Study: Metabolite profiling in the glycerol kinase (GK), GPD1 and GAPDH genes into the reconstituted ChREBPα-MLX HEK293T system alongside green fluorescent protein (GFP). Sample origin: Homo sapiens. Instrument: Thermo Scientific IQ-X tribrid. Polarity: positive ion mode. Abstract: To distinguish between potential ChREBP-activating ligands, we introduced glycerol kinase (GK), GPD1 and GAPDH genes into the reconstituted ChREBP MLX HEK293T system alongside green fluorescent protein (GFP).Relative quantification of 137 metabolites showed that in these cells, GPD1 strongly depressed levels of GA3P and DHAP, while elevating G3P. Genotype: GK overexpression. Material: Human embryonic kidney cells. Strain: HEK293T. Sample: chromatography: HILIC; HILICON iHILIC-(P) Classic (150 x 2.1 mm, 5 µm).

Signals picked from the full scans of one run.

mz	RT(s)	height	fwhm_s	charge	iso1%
203.357	311	1.9e5	8	-	-
102.092	311	1.5e5	6	-	-
198.088	312	4.5e5	12	-	-
232.155	312	2.0e5	9	-	-
132.111	314	2.9e5	9	-	-
358.163	314	1.9e5	8	-	-
86.099	315	5.3e5	9	-	-
132.113	315	1.6e5	11	-	-
132.089	315	1.1e5	9	-	-
86.104	315	8.4e4	5	-	-
268.104	317	6.2e5	11	1	14
80.050	317	2.1e5	11	-	-
306.060	317	1.5e5	9	-	-
115.075	317	1.1e5	9	-	-
131.703	317	1.0e5	11	-	-
210.080	317	8.3e4	12	-	-
70.073	317	7.0e4	8	-	-
132.503	318	9.1e4	12	-	-
100.051	318	7.3e4	8	-	-
732.554	318	4.5e4	14	-	-
760.585	320	5.7e4	18	-	-
150.050	321	3.9e5	9	-	-
295.130	321	2.2e5	9	-	-
353.192	321	1.5e5	9	-	-
150.047	321	1.0e5	11	-	-
336.177	321	6.3e4	9	-	-
105.051	321	6.1e4	9	-	-
514.313	321	5.5e4	15	-	-
175.072	321	4.8e4	18	-	-
117.102	321	4.7e4	33	-	-
323.124	321	4.6e4	6	-	-
300.121	323	4.8e5	8	-	-
222.098	323	4.4e5	12	-	-
186.076	323	3.3e5	27	1	10
114.091	323	2.0e5	11	-	-
87.044	323	8.9e4	9	-	-
217.155	323	8.2e4	12	-	-
309.145	323	8.0e4	9	-	-
370.235	323	7.3e4	17	-	-
320.182	323	6.7e4	9	-	-
208.064	323	6.3e4	15	-	-
105.037	323	5.2e4	9	-	-
149.574	323	4.3e4	6	-	-
150.052	324	5.2e5	12	-	-
150.066	324	4.8e5	12	-	-
161.092	324	2.4e5	11	-	-
87.026	324	2.1e5	12	-	-
209.069	324	1.4e5	18	-	-
174.113	324	1.4e5	12	-	-
167.082	324	1.1e5	14	-	-
371.149	324	9.5e4	8	-	-
253.119	324	7.2e4	14	-	-
196.097	324	7.2e4	8	-	-
288.067	324	6.6e4	12	-	-
195.052	324	6.3e4	17	-	-
366.167	324	5.9e4	6	-	-
293.117	324	5.5e4	15	-	-
165.114	324	5.3e4	34	-	-
258.109	324	5.1e4	11	-	-
274.140	324	4.7e4	11	-	-
166.053	326	6.7e5	11	-	-
194.085	326	6.5e5	17	1	11
151.058	326	5.6e5	11	-	-
192.102	326	4.8e5	9	1	12
102.037	326	4.6e5	9	-	-
261.145	326	4.1e5	15	1	11
298.097	326	2.7e5	20	1	14
146.027	326	2.6e5	14	-	-
190.108	326	2.4e5	21	-	-
169.097	326	2.1e5	9	-	-
253.130	326	1.9e5	15	-	-
393.189	326	1.9e5	8	-	-
260.053	326	1.7e5	12	-	-
201.124	326	1.6e5	18	-	-
270.145	326	1.4e5	15	-	-
151.055	326	1.4e5	14	-	-
134.031	326	1.3e5	11	-	-
371.193	326	1.3e5	11	-	-
237.124	326	1.2e5	20	-	-
247.167	326	1.2e5	40	-	-
352.093	326	1.1e5	15	-	-
324.130	326	1.0e5	11	-	-
212.083	326	9.6e4	18	-	-
310.177	326	8.2e4	20	-	-
242.158	326	7.3e4	26	-	-
227.103	326	6.8e4	18	-	-
284.161	326	6.6e4	20	-	-
356.157	326	6.5e4	8	-	-
105.052	326	6.2e4	6	-	-
384.055	326	6.1e4	11	-	-
120.048	326	6.0e4	9	-	-
260.186	326	6.0e4	12	-	-
334.082	326	5.8e4	14	-	-
226.144	326	5.5e4	20	-	-
230.140	326	5.3e4	11	-	-
200.165	326	4.7e4	15	-	-
150.544	326	4.6e4	9	-	-
147.113	326	4.6e4	37	-	-
120.012	326	4.6e4	8	-	-
186.088	326	4.2e4	15	-	-
